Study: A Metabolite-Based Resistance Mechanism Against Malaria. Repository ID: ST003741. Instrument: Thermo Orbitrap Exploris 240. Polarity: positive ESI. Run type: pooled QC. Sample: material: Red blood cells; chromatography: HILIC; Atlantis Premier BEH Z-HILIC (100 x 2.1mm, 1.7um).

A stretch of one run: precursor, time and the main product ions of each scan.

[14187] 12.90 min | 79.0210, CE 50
        MZ          I
---------------------
   49.7174         14
   79.0211        100

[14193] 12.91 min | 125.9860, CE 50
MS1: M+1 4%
        MZ          I
---------------------
   53.0070         26
   84.9599         41
  108.0446        100

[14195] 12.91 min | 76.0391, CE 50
        MZ          I
---------------------
   48.2820         69
   57.6160         83
   76.0391        100

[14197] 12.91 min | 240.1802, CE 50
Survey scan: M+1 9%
        MZ          I
---------------------
   51.1162         82
  228.4304        100

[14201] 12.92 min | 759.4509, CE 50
        MZ          I
---------------------
   84.0806         54
   86.0963         37
  110.0713        100
  242.0094         37
  493.6006         31

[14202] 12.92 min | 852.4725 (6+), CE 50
        MZ          I
---------------------
  488.3393         86
  882.5162         91
 2501.3318        100

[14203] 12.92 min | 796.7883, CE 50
        MZ          I
---------------------
 1022.8970         72
 1087.8821         75
 4265.4854        100
 4757.2676         87

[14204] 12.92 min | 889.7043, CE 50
        MZ          I
---------------------
  110.0713        100
  140.0899         22
  304.7978         24
  318.1002         25
  393.1466         22
  449.8428         22
  802.3014         27

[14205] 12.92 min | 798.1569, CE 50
        MZ          I
---------------------
   88.0118         80
  110.0718        100
  250.3154         80

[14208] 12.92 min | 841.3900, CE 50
        MZ          I
---------------------
  767.4468        100

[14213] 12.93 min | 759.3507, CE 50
        MZ          I
---------------------
   84.0806         99
   86.0964         63
  110.0714        100
  129.1029         57

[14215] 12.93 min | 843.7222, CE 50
        MZ          I
---------------------
  843.4524        100
 1557.1577         91

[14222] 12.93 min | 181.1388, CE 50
        MZ          I
---------------------
   61.0591         21
   74.0785        100
  121.0878         17
  181.1393         20

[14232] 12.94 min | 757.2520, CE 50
        MZ          I
---------------------
  463.4039        100

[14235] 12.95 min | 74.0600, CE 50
        MZ          I
---------------------
   46.0651        100
   74.0603          8

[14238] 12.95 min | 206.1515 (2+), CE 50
        MZ          I
---------------------
   63.2976         31
   70.0653         30
   79.0514         26
   95.1583         30
   99.4461         30
  102.9432         28
  206.1527        100
  256.1526         29

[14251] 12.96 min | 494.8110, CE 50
        MZ          I
---------------------
   81.0334        100
  123.0147         21
  239.2449         21
  306.9744         36

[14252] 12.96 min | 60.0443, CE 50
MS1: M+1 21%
        MZ          I
---------------------
   42.0337          2
   43.0178         33
   60.0443        100

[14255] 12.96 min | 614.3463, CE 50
        MZ          I
---------------------
   84.0804        100
  191.0578         97
  192.8745         95
  321.3562         99
  351.6972         99
  443.6653         93
  467.7060         87

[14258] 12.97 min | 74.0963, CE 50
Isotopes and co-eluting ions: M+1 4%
        MZ          I
---------------------
   46.0651         11
   74.0964        100

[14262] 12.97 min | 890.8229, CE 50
        MZ          I
---------------------
  654.3663        100

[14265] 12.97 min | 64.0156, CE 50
        MZ          I
---------------------
   40.7910         99
   40.8105         88
   41.8738         82
   42.5539         95
   42.8547         81
   43.8664         84
   43.9848         84
   47.5009         88
   48.5640         85
   49.6627         86
   49.9616         84
   51.8586         81
   52.8141        100
   52.9994         82
   55.3110         84
   55.7006         82
   58.9139         97
   61.4575         81

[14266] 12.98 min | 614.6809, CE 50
        MZ          I
---------------------
   70.4300         65
   72.0808        100
   80.7519         61
   84.0806         87
   86.0967        100

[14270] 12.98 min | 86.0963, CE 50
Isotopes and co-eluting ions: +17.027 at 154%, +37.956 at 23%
        MZ          I
---------------------
   86.0966        100

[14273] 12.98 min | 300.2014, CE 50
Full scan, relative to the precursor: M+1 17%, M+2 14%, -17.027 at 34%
        MZ          I
---------------------
   51.1710         77
   54.5457         78
   60.3956         83
   86.0621        100
  208.6575         79

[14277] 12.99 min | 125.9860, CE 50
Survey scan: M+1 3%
        MZ          I
---------------------
   46.9420         39
   48.5201         33
   66.5942         36
  108.0442        100

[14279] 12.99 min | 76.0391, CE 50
        MZ          I
---------------------
   56.2201         64
   76.0395        100

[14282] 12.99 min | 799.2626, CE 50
        MZ          I
---------------------
  110.0710        100
  167.0284         56
  558.0649         59
  672.4272         56

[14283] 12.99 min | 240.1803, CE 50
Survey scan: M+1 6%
        MZ          I
---------------------
   54.8680         76
   71.4903         81
   93.8508         80
  111.5617         73
  178.4092         91
  179.3591         87
  185.4163         87
  187.7421        100

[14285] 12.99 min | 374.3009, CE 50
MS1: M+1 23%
        MZ          I
---------------------
   50.6224         95
   78.0246         87
   80.9029         85
  110.2201         93
  127.7436         91
  138.6479        100
  141.0377         92
  233.6077         94

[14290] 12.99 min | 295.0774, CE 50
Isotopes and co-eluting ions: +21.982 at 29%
        MZ          I
---------------------
   55.0064        100
   57.5405         86
  101.1674         77
  141.0303         82
  236.0603         85
  237.4819         76

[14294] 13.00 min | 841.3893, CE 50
        MZ          I
---------------------
  636.8602         62
  654.3660        100
  728.9110         73
  767.4375         75

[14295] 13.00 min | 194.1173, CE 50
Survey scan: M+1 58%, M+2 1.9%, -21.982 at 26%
        MZ          I
---------------------
   58.0650         28
  104.9028          6
  107.0491         18
  135.0439        100
  194.1174         51

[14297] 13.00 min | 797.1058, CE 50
        MZ          I
---------------------
  676.2725        100

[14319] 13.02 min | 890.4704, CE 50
        MZ          I
---------------------
  411.0269         77
  420.1292         90
  421.4107         84
  511.9713         82
  513.2274         77
  532.5876         86
  548.8351         80
  552.9757         75
  554.8401         97
  561.3837        100
  570.1304         75
  596.9265         90
  654.3581         81
  715.7084         74
  733.1909         83
  740.0732         85
  746.6498         80
  870.4616         91

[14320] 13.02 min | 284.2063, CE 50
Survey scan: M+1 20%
        MZ          I
---------------------
   50.1430         77
   56.0541         81
   58.2689         75
   97.6895         72
  115.5183         79
  228.4204        100

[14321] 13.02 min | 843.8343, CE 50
        MZ          I
---------------------
  110.0715        100
  120.0809         36
  129.1033         29
  131.6314         27

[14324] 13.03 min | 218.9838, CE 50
        MZ          I
---------------------
   93.9469         84
  126.2576        100
  174.6805         87

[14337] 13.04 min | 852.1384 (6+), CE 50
        MZ          I
---------------------
  983.6619         87
  983.9058         86
 2549.3589        100

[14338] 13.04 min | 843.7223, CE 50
        MZ          I
---------------------
  627.3293        100

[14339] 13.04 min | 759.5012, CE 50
        MZ          I
---------------------
   84.0806         61
  110.0716        100
  120.0808         35
  129.1020         35
  346.2314         29
  432.8545         25

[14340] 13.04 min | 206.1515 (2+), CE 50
        MZ          I
---------------------
   58.0651         44
   76.4644         33
   84.0807         49
  206.1523        100

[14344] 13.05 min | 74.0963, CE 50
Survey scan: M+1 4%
        MZ          I
---------------------
   46.0650         12
   74.0963        100

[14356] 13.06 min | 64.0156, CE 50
        MZ          I
---------------------
   51.8999        100

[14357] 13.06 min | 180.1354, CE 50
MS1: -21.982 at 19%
        MZ          I
---------------------
   45.9963         20
   60.0559         23
   61.0590         41
   73.0750        100
   74.0788         47
   95.0093         25
  168.0798         20
  180.1357         29

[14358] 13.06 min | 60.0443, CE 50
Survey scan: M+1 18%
        MZ          I
---------------------
   42.0337          3
   43.0178         34
   60.0443        100

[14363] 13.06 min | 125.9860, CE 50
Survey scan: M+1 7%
        MZ          I
---------------------
   84.9597         34
  105.0179         27
  108.0443        100

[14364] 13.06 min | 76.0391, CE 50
        MZ          I
---------------------
   44.3605         83
   76.0397        100

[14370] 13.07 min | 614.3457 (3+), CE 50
        MZ          I
---------------------
  163.5202         83
  194.8230         77
  204.7519         85
  374.4698        100
  662.6794         81

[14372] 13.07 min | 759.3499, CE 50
        MZ          I
---------------------
   84.0808         71
   86.0962         62
   95.9550         28
  110.0717        100
  120.0809         37
  291.8657         35
  498.8942         30

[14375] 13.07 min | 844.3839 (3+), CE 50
        MZ          I
---------------------
  203.8436         91
  288.8826         93
  530.7598         87
  883.7700         90
 1221.7637         89
 1745.6970        100
 2103.5142         88

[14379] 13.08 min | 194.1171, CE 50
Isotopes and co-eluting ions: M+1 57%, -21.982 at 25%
        MZ          I
---------------------
   58.0650         38
  107.0492         24
  135.0439        100
  194.1169         40

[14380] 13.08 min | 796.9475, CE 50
        MZ          I
---------------------
  564.9391        100

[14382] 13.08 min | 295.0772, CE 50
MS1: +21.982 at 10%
        MZ          I
---------------------
   60.7939        100
   77.5193         81
   85.0513         89
  157.5106         95
  165.6115         87

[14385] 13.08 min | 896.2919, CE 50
        MZ          I
---------------------
  110.0712        100
  120.0809         32
  129.1027         31
  159.0922         10

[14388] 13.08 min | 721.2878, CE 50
        MZ          I
---------------------
  506.5899        100

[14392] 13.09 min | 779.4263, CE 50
        MZ          I
---------------------
   82.5669         58
   84.0444         63
   84.0808        100
   86.8355         60
  126.3792         65
  129.1029         98

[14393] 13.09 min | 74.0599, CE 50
        MZ          I
---------------------
   46.0650        100
   74.0602          8

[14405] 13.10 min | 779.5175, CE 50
        MZ          I
---------------------
 1605.7760         94
 1631.5680        100

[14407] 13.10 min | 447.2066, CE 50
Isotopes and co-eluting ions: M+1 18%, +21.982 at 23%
        MZ          I
---------------------
   66.7417         87
   69.6164         80
   70.6743        100
   85.5051         69
  103.6186         71
  139.6115         78
  156.9522         74
  181.1273         72
  195.7237         69
  228.4302         92
  296.5021         87

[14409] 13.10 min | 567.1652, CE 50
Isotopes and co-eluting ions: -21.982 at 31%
        MZ          I
---------------------
  114.8470        100
  183.9790         90
  197.0998         97
  211.9336         91

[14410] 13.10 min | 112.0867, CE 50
        MZ          I
---------------------
   67.9816         15
   70.0650        100
   71.0686         14
  112.0866         21

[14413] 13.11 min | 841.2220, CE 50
        MZ          I
---------------------
  406.8655         90
  457.9572         78
  469.9481         80
  493.5956         93
  501.0648         84
  559.3550         76
  636.0746         89
  664.4220         81
  685.3113         92
  696.2814         98
  706.9158         91
  745.6435        100

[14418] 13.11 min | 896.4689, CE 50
        MZ          I
---------------------
  110.0711        100
  120.0809         33
  129.1024         30
  532.9392         13

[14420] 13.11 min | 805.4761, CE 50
        MZ          I
---------------------
   85.9000         83
  104.6501        100
  105.5037         89
  194.9056         92
  226.0551        100
  350.5992         96

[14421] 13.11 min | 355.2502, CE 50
        MZ          I
---------------------
   76.0744        100
  206.1505         82
  261.3226         87
  299.1821         95

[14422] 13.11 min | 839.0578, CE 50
        MZ          I
---------------------
  133.4865         75
  228.4228        100
  280.8293         80
  391.5906         92
  827.1052         92

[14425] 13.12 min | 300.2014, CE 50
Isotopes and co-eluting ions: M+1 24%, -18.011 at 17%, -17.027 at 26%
        MZ          I
---------------------
   66.8467         78
   97.0473         90
  102.8590         89
  118.1233        100
  162.7187         86

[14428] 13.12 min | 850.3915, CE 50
        MZ          I
---------------------
  110.0712        100
  112.1597         45
  182.7629         54

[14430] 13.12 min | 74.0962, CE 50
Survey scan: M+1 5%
        MZ          I
---------------------
   46.0650         10
   74.0963        100

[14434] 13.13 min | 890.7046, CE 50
        MZ          I
---------------------
  537.7700         40
  654.3538         71
  767.4396        100

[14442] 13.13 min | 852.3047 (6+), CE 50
        MZ          I
---------------------
  443.0398         78
  486.0301         93
  822.1071         89
  867.9003        100
  924.8199         84

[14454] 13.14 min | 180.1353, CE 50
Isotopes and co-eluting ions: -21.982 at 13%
        MZ          I
---------------------
   61.0590         68
   73.0753        100
   74.0786         82
  175.0052         48

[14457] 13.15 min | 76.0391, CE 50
        MZ          I
---------------------
   45.1081         79
   45.2661         94
   45.6541         86
   65.6986         78
   66.9014        100
   76.0397         82
